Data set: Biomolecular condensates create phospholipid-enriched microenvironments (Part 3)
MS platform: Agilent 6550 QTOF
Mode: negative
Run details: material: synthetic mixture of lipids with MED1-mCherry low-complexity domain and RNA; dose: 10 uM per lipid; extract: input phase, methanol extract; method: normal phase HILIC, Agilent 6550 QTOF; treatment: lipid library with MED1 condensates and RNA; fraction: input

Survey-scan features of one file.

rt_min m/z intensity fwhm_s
17.21 174.041 8.0e3 13
17.21 326.030 7.3e3 15
17.23 419.174 1.1e4 19
17.23 295.156 8.8e3 32
17.25 453.998 2.0e4 21
17.25 257.139 9.3e3 24
17.25 737.047 9.3e3 34
17.25 120.976 7.2e3 40
17.25 389.164 5.8e3 14
17.25 331.998 4.9e3 6
17.26 324.190 1.2e4 54
17.26 468.014 9.4e3 12
17.26 247.170 8.5e3 41
17.26 277.145 7.3e3 31
17.26 417.071 6.9e3 13
17.26 327.181 5.6e3 17
17.26 302.930 5.5e3 12
17.26 249.185 5.0e3 13
17.26 297.279 4.9e3 19
17.28 116.928 1.8e4 21
17.28 170.082 1.5e4 16
17.28 227.092 1.2e4 16
17.28 186.086 6.8e3 21
17.28 234.005 6.4e3 17
17.28 129.020 6.3e3 21
17.28 75.009 5.8e3 13
17.28 269.103 5.4e3 9
17.28 224.948 5.2e3 9
17.28 268.981 5.1e3 11
17.28 715.065 4.4e3 10
17.30 283.264 3.1e4 173
17.30 115.921 1.8e4 55
17.30 325.169 1.3e4 21
17.30 255.162 8.6e3 39
17.30 100.934 7.8e3 28
17.30 209.934 6.0e3 12
17.30 379.252 6.0e3 14
17.30 233.980 6.0e3 22
17.30 1035.993 5.6e3 17
17.30 115.076 5.5e3 21
17.30 281.071 5.5e3 11
17.30 192.992 4.4e3 16
17.30 255.123 4.4e3 10
17.30 235.133 4.2e3 11
17.30 693.082 4.0e3 6
17.30 281.248 3.7e3 7
17.31 210.932 2.3e4 16
17.31 233.925 1.9e4 31
17.31 153.056 1.3e4 28
17.31 276.941 1.1e4 7
17.31 231.175 1.0e4 25
17.31 279.196 9.2e3 29
17.31 364.929 9.0e3 25
17.31 247.941 7.8e3 32
17.31 143.072 6.6e3 22
17.31 182.987 6.6e3 16
17.31 351.221 5.9e3 22
17.31 182.964 5.4e3 21
17.31 134.992 4.6e3 10
17.31 302.993 4.3e3 6
17.31 376.987 3.9e3 10
17.31 124.013 3.9e3 6
17.33 467.140 2.9e4 16
17.33 234.922 1.5e4 32
17.33 73.029 1.4e4 19
17.33 481.155 9.9e3 20
17.33 197.155 9.0e3 44
17.33 167.020 8.9e3 42
17.33 328.084 8.4e3 44
17.33 156.946 7.7e3 31
17.33 545.116 5.3e3 11
17.33 358.994 5.1e3 17
17.33 154.062 4.1e3 10
17.33 199.008 3.6e3 7
17.33 361.043 3.5e3 7
17.35 497.151 2.8e4 19
17.35 310.902 2.6e4 29
17.35 235.954 2.0e4 17
17.35 269.248 1.2e4 133
17.35 199.098 9.2e3 42
17.35 199.134 8.5e3 47
17.35 211.098 5.2e3 20
17.35 234.979 4.9e3 10
17.35 253.108 4.3e3 17
17.35 272.885 3.2e3 5
17.36 276.969 2.7e4 14
17.36 292.946 1.5e4 30
17.36 370.868 1.4e4 22
17.36 354.946 1.3e4 14
17.36 561.112 1.2e4 15
17.36 288.909 9.5e3 14
17.36 211.974 4.5e3 12
17.36 324.918 4.3e3 5
17.36 140.203 3.2e3 4
17.38 292.892 3.3e4 31
17.38 251.094 2.4e4 41
17.38 286.912 2.0e4 15
17.38 359.045 1.9e4 20
17.38 144.993 1.4e4 49
17.38 152.007 7.6e3 41
17.38 278.184 5.8e3 28
17.38 183.003 4.8e3 11
17.38 423.001 4.5e3 13
17.38 267.122 4.4e3 13
17.38 300.928 4.1e3 5
17.38 543.101 3.9e3 6
17.38 138.020 3.9e3 11
17.40 368.963 8.2e3 12
17.40 132.923 7.8e3 35
17.40 118.993 7.7e3 39
17.40 265.180 6.7e3 36
17.40 72.993 6.4e3 20
17.40 391.908 6.2e3 12
17.40 437.022 5.6e3 13
17.40 373.062 5.4e3 14
17.40 306.962 5.2e3 16
17.40 225.019 3.6e3 8
17.40 247.995 3.3e3 8
17.41 313.931 2.3e4 15
17.41 110.994 1.5e4 49
17.41 129.056 1.4e4 43
17.41 286.951 1.1e4 28
17.41 415.109 6.8e3 18
17.41 197.082 6.1e3 21
17.41 179.071 5.4e3 18
17.41 175.955 4.1e3 12
17.43 237.147 6.3e3 29
17.43 426.000 6.1e3 23
17.43 249.973 6.0e3 19
17.43 364.890 4.6e3 9
17.45 130.945 1.1e4 42
17.45 213.186 6.4e3 35
17.45 327.946 5.6e3 12
17.45 315.930 5.4e3 16
17.45 157.088 4.8e3 17
17.45 325.197 4.6e3 8
17.45 429.124 3.9e3 8
17.46 461.964 2.5e4 40
17.46 168.989 1.3e4 51
17.50 543.968 1.3e4 48
17.50 202.988 9.0e3 45
17.50 369.192 4.7e3 20
17.51 120.960 6.4e3 32
17.51 129.092 5.1e3 22
17.53 109.997 1.2e4 66
17.53 284.268 6.4e3 23
17.55 256.236 7.4e3 37
17.58 250.148 4.9e3 18
17.59 96.977 2.6e4 53
17.59 297.170 5.8e3 26
17.61 260.957 8.7e3 47
17.61 625.970 6.1e3 26
17.61 137.027 6.0e3 30
17.64 337.235 5.2e3 24
17.66 276.990 7.6e3 25
17.69 294.981 6.1e3 33
17.71 194.090 5.9e3 29
17.73 305.135 2.2e4 7
17.74 143.108 7.1e3 34
17.78 241.108 1.5e4 12
17.79 215.005 6.4e3 35
17.86 240.132 9.8e3 125
17.86 170.018 7.8e3 48
17.94 283.154 6.7e3 44
17.98 315.067 8.2e3 26
18.01 336.050 1.9e4 138
18.02 521.035 2.9e4 69
18.06 219.103 9.8e3 125
18.07 252.133 7.7e3 66
18.07 405.188 7.1e3 16
18.09 183.064 1.3e4 118
18.09 633.035 1.2e4 44
18.09 225.024 9.5e3 88
18.11 551.032 3.4e4 47
18.11 603.038 1.5e4 54
18.12 390.036 2.1e4 103
18.12 427.018 1.2e4 56
18.14 349.063 3.0e4 164
18.14 470.032 1.5e4 49
18.16 236.141 2.1e4 142
18.17 127.002 2.9e4 96
18.17 307.027 1.3e4 52
18.17 522.951 1.1e4 68
18.17 604.955 7.5e3 6
18.19 263.012 2.3e4 71
18.19 258.988 1.2e4 103
18.21 113.993 1.2e4 108
18.22 181.009 2.7e4 92
18.22 391.174 1.8e4 127
18.22 359.033 9.3e3 64
18.22 181.087 8.6e3 68
18.22 171.139 7.4e3 8
18.24 195.025 1.7e4 85
18.24 336.964 1.6e4 113
18.24 431.066 1.6e4 95
18.26 655.420 1.7e4 60
18.26 277.028 1.2e4 76
18.26 440.035 8.5e3 97
18.27 253.144 2.8e4 141
18.29 213.038 1.9e4 123
